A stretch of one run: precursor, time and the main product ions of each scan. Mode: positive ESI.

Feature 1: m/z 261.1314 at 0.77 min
260.165 7
260.201 1
261.132 100
261.166 14
261.200 8

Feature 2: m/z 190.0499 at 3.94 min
162.055 100
190.050 80

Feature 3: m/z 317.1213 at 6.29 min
229.183 1
257.119 1
271.134 1
299.138 1
317.122 100

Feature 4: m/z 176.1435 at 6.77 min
120.081 100
176.144 39

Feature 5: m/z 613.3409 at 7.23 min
206.479 100

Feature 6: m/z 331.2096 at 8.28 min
299.902 1
331.210 100

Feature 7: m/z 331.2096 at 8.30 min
330.207 1
330.244 14
331.210 100

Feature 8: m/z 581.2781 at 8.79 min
523.326 100

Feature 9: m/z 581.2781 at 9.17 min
581.164 6
581.210 15
581.301 100
581.393 4

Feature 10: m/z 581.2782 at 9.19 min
581.164 5
581.206 11
581.298 100

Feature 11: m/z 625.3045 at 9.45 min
114.066 100

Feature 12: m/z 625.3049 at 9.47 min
625.177 7
625.229 17
625.332 100
625.431 5

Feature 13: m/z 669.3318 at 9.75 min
669.189 5
669.249 21
669.365 100
669.470 6

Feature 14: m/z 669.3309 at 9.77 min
669.189 6
669.246 17
669.361 100
669.471 5

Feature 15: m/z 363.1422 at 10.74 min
135.081 6
215.106 6
239.143 6
243.139 6
285.148 7
299.164 8
303.159 6
317.177 5
345.175 10
363.147 100

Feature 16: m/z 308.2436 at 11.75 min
307.055 4
308.058 15
308.126 8
308.159 6
308.213 100

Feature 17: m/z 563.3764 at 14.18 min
193.049 100

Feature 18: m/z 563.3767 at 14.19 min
193.049 100

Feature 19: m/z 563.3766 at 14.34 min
563.268 6
563.309 12
563.396 100

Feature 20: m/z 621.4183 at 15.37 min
149.024 93
184.073 100
193.048 54

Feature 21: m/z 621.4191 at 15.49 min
149.024 61
184.074 100
193.050 57

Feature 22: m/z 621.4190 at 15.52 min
149.023 81
184.073 100

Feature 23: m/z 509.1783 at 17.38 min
69.070 2
119.085 2
149.023 4
171.005 6
184.073 4
235.097 4
253.107 3
257.079 5
423.104 6
509.179 100

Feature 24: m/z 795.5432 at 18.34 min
96.858 61
104.107 100
132.102 49
144.066 43
184.074 70
710.328 45

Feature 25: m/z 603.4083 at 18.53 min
561.294 14
561.382 100
562.385 27

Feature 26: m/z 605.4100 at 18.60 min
562.382 23
563.386 100

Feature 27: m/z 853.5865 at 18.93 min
184.074 99
206.478 100

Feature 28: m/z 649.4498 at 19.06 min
184.073 100
481.274 34
487.334 15

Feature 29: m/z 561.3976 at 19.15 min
393.211 100

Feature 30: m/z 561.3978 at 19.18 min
184.074 46
207.065 87
237.076 100
393.209 67

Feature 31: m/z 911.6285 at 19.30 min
103.039 100
104.107 90
152.020 51
184.073 56
196.014 50
254.150 56
595.802 54

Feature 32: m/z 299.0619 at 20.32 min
145.101 62
171.117 62
173.096 80
211.148 61
225.129 69
239.180 71
243.139 65
253.196 59
281.192 79
284.121 100

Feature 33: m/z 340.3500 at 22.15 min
69.070 19
83.085 25
95.085 17
97.101 25
98.104 17
111.117 17
112.120 18
305.312 27
323.322 23
340.353 100

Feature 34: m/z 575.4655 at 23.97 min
79.054 44
81.070 76
83.086 100
95.086 87
97.102 66
106.929 43
107.085 45
250.042 46
354.797 45
436.990 51

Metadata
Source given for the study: environmental samples
MS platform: Q Exactive
Preparation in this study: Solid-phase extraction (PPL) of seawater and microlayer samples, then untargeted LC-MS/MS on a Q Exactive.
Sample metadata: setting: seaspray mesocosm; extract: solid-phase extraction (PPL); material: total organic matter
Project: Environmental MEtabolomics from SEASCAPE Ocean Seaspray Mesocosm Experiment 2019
